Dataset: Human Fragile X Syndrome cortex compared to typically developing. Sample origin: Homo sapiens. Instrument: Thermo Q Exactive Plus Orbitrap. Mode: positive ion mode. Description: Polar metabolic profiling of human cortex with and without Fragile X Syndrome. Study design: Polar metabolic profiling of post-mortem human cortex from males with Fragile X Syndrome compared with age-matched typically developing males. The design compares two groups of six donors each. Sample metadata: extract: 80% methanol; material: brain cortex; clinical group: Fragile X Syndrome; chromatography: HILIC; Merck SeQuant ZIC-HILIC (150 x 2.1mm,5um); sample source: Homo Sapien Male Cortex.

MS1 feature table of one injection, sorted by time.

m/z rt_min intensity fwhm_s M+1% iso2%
706.221 9.01 1.3e5 8 - -
130.061 9.01 1.1e5 16 - -
138.066 9.01 1.1e5 13 - -
242.126 9.03 5.0e5 17 - -
248.160 9.03 3.8e5 20 - -
711.935 9.03 3.2e5 46 - -
115.087 9.03 3.0e5 18 - -
305.182 9.03 2.7e5 14 - -
158.081 9.03 2.5e5 19 - -
830.505 9.03 2.5e5 17 106 -
114.055 9.03 2.2e5 17 - -
168.044 9.03 2.1e5 16 - -
179.129 9.03 2.0e5 16 - -
180.113 9.03 1.7e5 10 - -
220.082 9.03 1.2e5 24 - -
243.109 9.03 1.1e5 14 - -
144.066 9.05 3.9e5 20 - -
712.149 9.05 3.5e5 31 - -
664.740 9.05 3.1e5 13 - -
664.673 9.05 2.9e5 21 - -
452.217 9.05 2.8e5 20 - -
201.087 9.05 2.4e5 18 - -
219.134 9.05 2.4e5 18 - -
111.069 9.05 2.3e5 14 - -
664.471 9.05 2.0e5 16 - -
148.042 9.05 1.9e5 24 - -
428.036 9.08 4.8e5 21 - -
219.097 9.08 2.6e5 17 - -
249.054 9.08 2.2e5 17 - -
111.056 9.08 2.1e5 20 - -
336.140 9.08 1.9e5 18 - -
112.087 9.08 1.8e5 17 - -
172.116 9.08 9.7e4 46 - -
766.775 9.10 3.2e5 31 - -
70.066 9.10 2.2e5 27 - -
712.436 9.10 2.1e5 13 - -
263.111 9.10 1.7e5 16 - -
156.056 9.10 1.6e5 11 - -
284.171 9.10 1.4e5 24 - -
291.155 9.10 9.3e4 16 - -
271.103 9.13 5.4e5 19 - -
711.862 9.13 2.5e5 27 - -
664.873 9.13 2.5e5 13 - -
145.061 9.13 1.9e5 17 - -
202.107 9.13 1.2e5 24 - -
157.134 9.13 8.5e4 52 - -
373.321 9.13 8.3e4 48 - -
213.160 9.13 7.7e4 49 - -
270.100 9.15 2.1e5 16 - -
284.053 9.15 1.8e5 20 - -
511.096 9.15 1.6e5 17 - -
140.011 9.15 1.2e5 29 - -
182.165 9.15 1.2e5 63 - -
272.980 9.15 1.1e5 9 - -
188.055 9.15 9.4e4 13 - -
195.003 9.17 4.8e5 27 - -
712.006 9.17 4.0e5 29 - -
712.221 9.17 3.7e5 10 - -
249.108 9.17 2.1e5 23 - -
830.756 9.17 1.7e5 11 - -
830.671 9.17 1.4e5 27 - -
260.135 9.17 9.4e4 7 - -
89.060 9.17 8.8e4 49 - -
274.092 9.17 8.8e4 45 - -
712.078 9.20 4.7e5 26 - -
310.113 9.20 3.7e5 14 - -
112.051 9.20 3.7e5 23 - -
212.087 9.20 2.7e5 24 - -
618.198 9.20 2.2e5 9 - -
324.059 9.20 1.9e5 20 - -
280.103 9.20 1.5e5 26 - -
140.126 9.20 8.2e4 49 - -
305.080 9.22 2.6e5 14 - -
292.102 9.22 2.1e5 22 - -
447.106 9.22 1.6e5 16 - -
297.034 9.22 1.4e5 14 - -
120.102 9.22 9.5e4 51 - -
275.052 9.24 6.4e5 19 - -
198.076 9.24 2.8e5 16 - -
148.080 9.24 2.6e5 19 - -
450.158 9.24 1.4e5 12 - -
178.009 9.24 1.3e5 10 - -
282.118 9.24 1.2e5 17 - -
314.075 9.24 1.2e5 14 - -
164.128 9.24 9.2e4 55 - -
100.022 9.24 6.1e4 14 - -
275.135 9.27 3.5e5 20 - -
309.111 9.27 2.3e5 20 - -
608.089 9.27 1.5e5 20 - -
109.076 9.27 1.4e5 17 - -
206.012 9.27 1.3e5 14 - -
290.171 9.27 8.6e4 10 - -
113.000 9.27 7.9e4 13 - -
298.101 9.29 3.3e5 14 - -
204.087 9.29 2.6e5 59 - -
365.105 9.29 2.6e5 19 - -
190.082 9.29 1.6e5 17 - -
233.126 9.29 1.4e5 22 - -
712.365 9.29 1.3e5 19 - -
259.092 9.29 7.2e4 16 - -
346.047 9.29 6.0e4 9 - -
146.027 9.32 3.9e5 20 - -
164.055 9.32 2.7e5 17 - -
317.218 9.32 8.4e4 13 - -
147.065 9.32 7.4e4 41 - -
568.185 9.32 6.7e4 12 - -
84.012 9.32 6.3e4 17 - -
304.100 9.32 5.9e4 7 - -
123.081 9.32 5.0e4 25 - -
303.177 9.34 3.9e5 16 - -
112.112 9.34 2.4e5 67 - -
617.948 9.34 2.2e5 17 - -
664.540 9.34 2.0e5 13 - -
664.607 9.34 1.9e5 15 - -
205.082 9.34 1.9e5 39 - -
126.103 9.34 1.8e5 20 - -
284.085 9.34 1.5e5 15 - -
250.051 9.34 1.3e5 22 - -
234.134 9.34 1.0e5 16 - -
97.992 9.34 9.6e4 30 - -
171.138 9.34 9.0e4 55 - -
132.089 9.34 8.7e4 61 - -
131.162 9.34 8.1e4 30 - -
258.145 9.34 7.7e4 13 - -
381.079 9.34 6.6e4 12 - -
156.102 9.34 4.9e4 10 - -
241.180 9.34 4.8e4 13 - -
275.171 9.37 6.3e5 13 14 -
247.165 9.37 3.9e5 15 - -
347.229 9.37 2.5e5 13 - -
234.077 9.37 2.3e5 17 - -
174.124 9.37 1.1e5 13 - -
282.035 9.37 8.2e4 16 - -
241.985 9.37 7.0e4 7 - -
83.050 9.37 6.7e4 35 - -
150.058 9.37 5.3e4 26 - -
260.053 9.39 2.6e5 20 - -
618.323 9.39 2.1e5 13 - -
145.134 9.39 1.2e5 23 - -
272.135 9.39 1.2e5 19 - -
185.990 9.39 9.8e4 15 - -
213.048 9.39 9.6e4 10 - -
125.038 9.39 9.0e4 33 - -
527.158 9.39 7.8e4 10 - -
130.086 9.39 7.7e4 43 - -
363.187 9.39 7.3e4 15 - -
300.059 9.39 6.7e4 12 - -
730.237 9.39 6.7e4 9 - -
159.149 9.41 5.3e5 23 - -
234.145 9.41 3.5e5 16 - -
204.134 9.41 2.9e5 16 - -
261.155 9.41 2.9e5 13 - -
279.155 9.41 2.8e5 9 - -
383.105 9.41 1.2e5 17 - -
705.939 9.41 8.4e4 16 - -
245.075 9.41 6.6e4 12 - -
179.982 9.41 5.5e4 17 - -
72.045 9.41 4.9e4 9 - -
262.151 9.44 6.2e5 13 8 -
262.103 9.44 4.6e5 30 - -
305.027 9.44 2.4e5 17 - -
343.012 9.44 1.5e5 13 - -
205.022 9.44 1.3e5 15 - -
305.145 9.44 1.1e5 19 - -
263.013 9.44 9.7e4 12 - -
117.102 9.44 8.0e4 43 - -
327.009 9.44 4.8e4 9 - -
232.140 9.46 4.2e5 29 - -
220.004 9.46 2.3e5 20 - -
289.162 9.46 2.3e5 15 - -
120.966 9.46 1.2e5 22 - -
279.101 9.46 7.0e4 39 - -
318.202 9.46 6.8e4 15 - -
113.060 9.46 6.1e4 15 - -
164.008 9.49 5.1e5 22 - -
158.056 9.49 2.1e5 13 - -
291.130 9.49 7.4e4 15 - -
212.106 9.49 5.4e4 19 - -
215.154 9.51 5.2e5 6 - -
185.111 9.51 4.5e5 20 - -
148.072 9.51 4.2e5 17 - -
191.066 9.51 2.4e5 23 - -
424.064 9.51 9.9e4 12 - -
623.195 9.51 9.4e4 20 - -
349.054 9.51 9.4e4 16 - -
174.076 9.51 8.8e4 10 - -
286.958 9.51 6.5e4 16 - -
143.118 9.51 6.0e4 25 - -
167.154 9.51 4.8e4 7 - -
235.092 9.54 3.8e5 25 - -
187.071 9.54 2.6e5 22 - -
191.103 9.54 1.8e5 17 - -
284.197 9.54 1.5e5 49 - -
299.970 9.54 1.2e5 15 - -
417.376 9.54 1.1e5 152 - -
89.071 9.54 6.7e4 46 - -
465.128 9.54 6.1e4 13 - -
176.080 9.54 5.6e4 9 - -
81.045 9.54 5.4e4 13 - -
137.046 9.56 3.2e5 36 - -
292.114 9.56 2.3e5 15 - -
422.978 9.56 1.0e5 12 - -
545.987 9.56 8.7e4 9 - -
278.087 9.56 7.1e4 10 - -
428.275 9.56 7.0e4 38 - -
95.086 9.56 5.9e4 30 - -
249.133 9.56 5.8e4 10 - -
339.264 9.56 5.6e4 6 - -
126.055 9.56 5.2e4 19 - -
618.073 9.58 2.6e5 20 - -
830.505 9.58 1.6e5 17 - -
100.076 9.58 1.5e5 151 - -
664.473 9.58 1.3e5 10 - -
261.119 9.58 1.3e5 19 - -
706.226 9.58 1.1e5 39 - -
223.092 9.58 7.5e4 10 - -
388.181 9.58 5.9e4 20 - -
384.150 9.61 3.5e5 17 17 -
398.129 9.61 2.5e5 20 - -
617.822 9.61 2.0e5 39 - -
379.936 9.61 1.1e5 14 - -
94.066 9.61 7.0e4 23 - -
183.186 9.61 7.0e4 33 - -
338.076 9.63 3.8e5 16 - -
502.945 9.63 1.2e5 13 - -
335.064 9.63 9.2e4 19 - -
266.080 9.63 9.0e4 20 - -
206.066 9.63 8.4e4 15 - -
767.085 9.63 7.6e4 13 - -
152.057 9.63 6.7e4 20 - -
114.055 9.63 6.0e4 22 - -
284.080 9.63 5.2e4 10 - -
230.102 9.66 4.6e5 19 - -
162.076 9.66 1.7e5 22 - -
293.098 9.66 9.2e4 23 - -
711.791 9.66 9.0e4 20 - -
213.094 9.66 6.3e4 36 - -
221.077 9.68 3.1e5 20 - -
203.007 9.68 1.9e5 26 - -
459.902 9.68 1.8e5 12 - -
161.980 9.68 1.0e5 22 - -
248.125 9.68 9.1e4 17 - -
481.884 9.68 6.1e4 10 - -
116.062 9.68 5.6e4 28 - -
156.138 9.68 5.4e4 10 - -
144.982 9.70 4.4e5 17 - -
209.059 9.70 2.6e5 22 - -
217.082 9.70 2.5e5 19 - -
592.808 9.70 1.5e5 26 - -
97.029 9.70 1.2e5 19 - -
103.956 9.70 8.6e4 16 - -
118.123 9.70 6.9e4 38 - -
176.961 9.73 5.2e5 17 - -
219.134 9.73 2.8e5 25 - -
593.184 9.73 1.3e5 7 - -
263.124 9.73 9.5e4 22 - -
193.134 9.73 6.2e4 10 - -
381.118 9.73 5.7e4 10 - -
271.069 9.73 5.1e4 9 - -
336.894 9.75 2.3e5 22 - -
144.102 9.75 2.1e5 32 - -
146.980 9.75 2.1e5 20 - -
156.158 9.75 5.7e4 20 - -
290.146 9.78 4.6e5 23 14 -
416.860 9.78 2.6e5 14 - -
248.088 9.78 2.4e5 17 - -
131.118 9.78 2.3e5 26 - -
256.928 9.78 2.1e5 30 - -
109.029 9.78 1.9e5 19 - -
237.090 9.78 1.5e5 19 - -
638.927 9.78 1.0e5 9 - -
268.103 9.78 9.5e4 23 - -
438.842 9.78 9.1e4 14 - -
247.140 9.78 8.5e4 14 - -
158.951 9.78 7.5e4 19 - -
233.059 9.78 4.6e4 14 - -
621.569 9.80 3.4e5 27 - -
306.095 9.80 1.8e5 22 - -
262.139 9.80 1.7e5 32 - -
224.073 9.80 1.2e5 17 - -
244.093 9.80 9.7e4 27 - -
679.209 9.80 9.7e4 19 - -
126.091 9.80 9.1e4 43 - -
90.018 9.80 6.5e4 9 - -
277.199 9.80 6.2e4 26 - -
141.091 9.80 5.4e4 12 - -
177.958 9.80 4.7e4 17 - -
267.064 9.82 5.2e5 16 - -
621.318 9.82 4.1e5 26 - -
709.791 9.82 3.6e5 32 - -
414.884 9.82 1.1e5 29 - -
830.422 9.82 1.0e5 20 - -
161.128 9.82 9.0e4 32 - -
278.994 9.85 1.9e5 23 - -
218.125 9.85 1.4e5 16 - -
380.131 9.85 1.1e5 16 - -
280.990 9.85 8.7e4 17 - -
324.217 9.85 8.6e4 46 - -
234.110 9.85 8.6e4 13 - -
376.971 9.85 5.5e4 12 - -
621.444 9.87 3.6e5 27 - -
711.864 9.87 2.3e5 9 - -
592.933 9.87 2.1e5 24 - -
223.066 9.87 1.1e5 13 - -
198.076 9.87 9.5e4 20 - -
709.934 9.90 5.7e5 39 - -
245.056 9.90 5.0e5 17 - -
273.037 9.90 3.2e5 20 - -
766.776 9.90 2.7e5 20 - -
324.059 9.90 2.4e5 22 - -
447.067 9.90 2.1e5 16 - -
112.051 9.90 1.5e5 26 - -
336.105 9.90 1.4e5 14 - -
830.590 9.90 1.3e5 10 - -
664.539 9.90 1.3e5 7 - -
111.044 9.90 1.2e5 158 - -
678.923 9.90 7.9e4 22 - -
160.043 9.90 6.4e4 12 - -
710.077 9.92 5.1e5 27 - -
621.067 9.92 1.7e5 19 - -
377.112 9.92 1.5e5 17 - -
223.063 9.92 1.0e5 17 - -
709.647 9.94 2.3e5 19 - -
152.071 9.94 1.1e5 53 - -
120.089 9.94 7.7e4 42 - -
219.005 9.97 6.4e5 20 - -
621.193 9.97 3.9e5 7 - -
122.027 9.97 1.3e5 50 - -
767.083 9.97 1.3e5 19 - -
139.039 9.97 8.4e4 16 - -
710.363 9.99 3.1e5 29 - -
237.016 9.99 2.6e5 20 - -
578.427 9.99 1.5e5 13 - -
827.920 9.99 1.4e5 32 140 -
150.058 9.99 1.1e5 20 - -
101.060 9.99 1.1e5 149 - -
712.504 9.99 9.0e4 13 - -
171.100 9.99 7.8e4 55 - -
276.155 10.02 2.7e5 19 - -
621.819 10.02 1.7e5 32 - -
508.003 10.02 1.6e5 21 - -
128.107 10.02 8.2e4 59 - -
104.101 10.04 5.8e5 13 - -
191.066 10.04 5.7e5 16 - -
710.220 10.04 5.7e5 29 - -
304.161 10.04 3.9e5 21 - -
104.141 10.04 3.5e5 21 - -
313.029 10.04 2.7e5 14 - -
621.694 10.04 2.3e5 16 - -
198.097 10.04 1.2e5 17 - -
319.113 10.04 9.0e4 16 - -
213.160 10.04 8.9e4 42 - -
220.009 10.04 6.8e4 11 - -
346.125 10.06 2.4e5 29 - -
120.081 10.06 2.0e5 136 - -
213.048 10.06 2.0e5 13 - -
212.091 10.06 1.8e5 16 - -
173.056 10.06 1.6e5 13 - -
562.154 10.06 1.5e5 14 - -
334.124 10.06 1.3e5 14 - -
179.048 10.06 1.3e5 16 - -
88.040 10.06 1.2e5 35 - -
423.117 10.06 1.1e5 11 - -
214.099 10.06 1.1e5 65 - -
323.090 10.06 1.0e5 27 - -
158.027 10.06 9.6e4 14 - -
176.037 10.09 5.4e5 13 - -
309.094 10.09 4.1e5 45 - -
712.151 10.09 3.6e5 6 - -
359.085 10.09 2.2e5 13 - -
310.087 10.09 2.0e5 42 - -
710.505 10.09 1.9e5 20 - -
660.771 10.09 1.5e5 17 - -
301.017 10.09 1.4e5 16 - -
244.079 10.09 1.3e5 9 - -
405.161 10.09 1.3e5 14 - -
146.081 10.09 1.1e5 23 - -
365.105 10.09 1.1e5 11 - -
383.115 10.09 9.4e4 9 - -
274.014 10.11 1.9e5 20 - -
828.086 10.11 1.9e5 34 88 -
294.111 10.11 1.9e5 23 - -
383.103 10.11 8.4e4 13 - -
159.100 10.11 7.5e4 130 - -
244.066 10.13 2.5e5 20 - -
303.047 10.13 1.2e5 11 - -
260.087 10.13 9.5e4 6 - -
234.077 10.16 2.0e5 16 - -
116.107 10.16 1.2e5 84 - -
213.094 10.16 7.7e4 13 - -
291.130 10.18 5.5e5 14 - -
405.009 10.18 2.5e5 17 - -
711.863 10.18 2.3e5 9 - -
398.993 10.18 1.5e5 16 - -
373.321 10.18 1.0e5 93 - -
422.035 10.18 7.7e4 11 - -
205.118 10.21 5.0e5 16 - -
712.221 10.21 4.5e5 10 - -
711.934 10.21 3.4e5 9 - -
408.161 10.21 1.6e5 22 - -
